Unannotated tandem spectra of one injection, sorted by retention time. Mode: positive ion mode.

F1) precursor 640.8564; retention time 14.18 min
strong (>30%): 283.244
medium (5-30%): 284.238 449.346
weak (<5%): 625.379 247.113 623.336 311.292

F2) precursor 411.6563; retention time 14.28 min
strong (>30%): 393.301
medium (5-30%): 394.312 269.168 335.264 268.156 251.150 267.164 309.186
weak (<5%): 395.336 259.220 297.229 173.162 201.136

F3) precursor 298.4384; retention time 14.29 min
strong (>30%): 279.131 278.955 269.116 281.335 253.220 281.082 128.116 278.184 241.196 261.209 212.928 216.896
medium (5-30%): 184.149 143.053 207.240 284.803 141.928 165.084 250.772 183.957 252.801 275.959

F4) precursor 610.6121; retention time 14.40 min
strong (>30%): 355.036 356.040
medium (5-30%): 268.937 357.036 284.935 270.930
weak (<5%): 269.980

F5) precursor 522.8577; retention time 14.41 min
strong (>30%): 298.350
medium (5-30%): 505.392 299.301 506.512 271.217 505.120 507.156 503.281 268.212 504.295 462.335 493.272 507.330
weak (<5%): 309.150

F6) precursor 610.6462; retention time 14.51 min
strong (>30%): 355.036
medium (5-30%): 356.040 357.048 268.955 284.958
weak (<5%): 593.322 270.025

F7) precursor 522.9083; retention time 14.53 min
strong (>30%): 270.327 507.329 299.363 505.320
medium (5-30%): 465.304 283.233 506.317 504.256 504.050 251.215 503.269 415.991 266.996 477.439 189.109 405.209 313.229 265.112 327.343 451.242 461.113 411.291

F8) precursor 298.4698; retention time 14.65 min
strong (>30%): 281.160 198.931
medium (5-30%): 279.214 254.211 187.028 296.136 109.144 252.803 253.121 278.334 212.178 201.115 131.053 280.147 263.115 187.177 134.051 173.146 239.208
weak (<5%): 151.082 169.142 177.112

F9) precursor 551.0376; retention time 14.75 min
strong (>30%): 298.364 535.374
medium (5-30%): 299.365
weak (<5%): 283.203

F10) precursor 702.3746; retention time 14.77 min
strong (>30%): 429.043 445.143
medium (5-30%): 355.094 430.047 685.430 503.245 371.029 657.420 529.356 683.352 223.088 642.556 658.305 667.735 309.263 402.930 446.017 655.323 665.331 505.328 579.962 666.577

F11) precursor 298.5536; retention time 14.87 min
strong (>30%): 279.146 281.206 252.881 280.263 149.116
medium (5-30%): 254.305 263.272 104.024 186.803 158.178 195.085 151.053 239.178 198.974 254.114 253.068 121.144 207.083
weak (<5%): 249.985 111.079

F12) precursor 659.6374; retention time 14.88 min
strong (>30%): 321.190 459.246 641.370 309.319 489.358
medium (5-30%): 377.307 322.260 640.305 642.332 597.497 283.228 495.434 281.348 447.303 545.356 623.287 622.540 502.337 600.289 642.576 487.397 615.391

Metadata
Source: Fungi
MS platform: amaZon X
Preparation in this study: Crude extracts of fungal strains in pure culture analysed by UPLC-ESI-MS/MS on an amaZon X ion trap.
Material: crude extract of pure fungal culture
Method: UPLC-ESI-MS/MS, amaZon X
Setting: root endosphere isolate
Dataset: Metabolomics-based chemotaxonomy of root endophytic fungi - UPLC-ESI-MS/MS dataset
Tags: Endophytes, Fungi
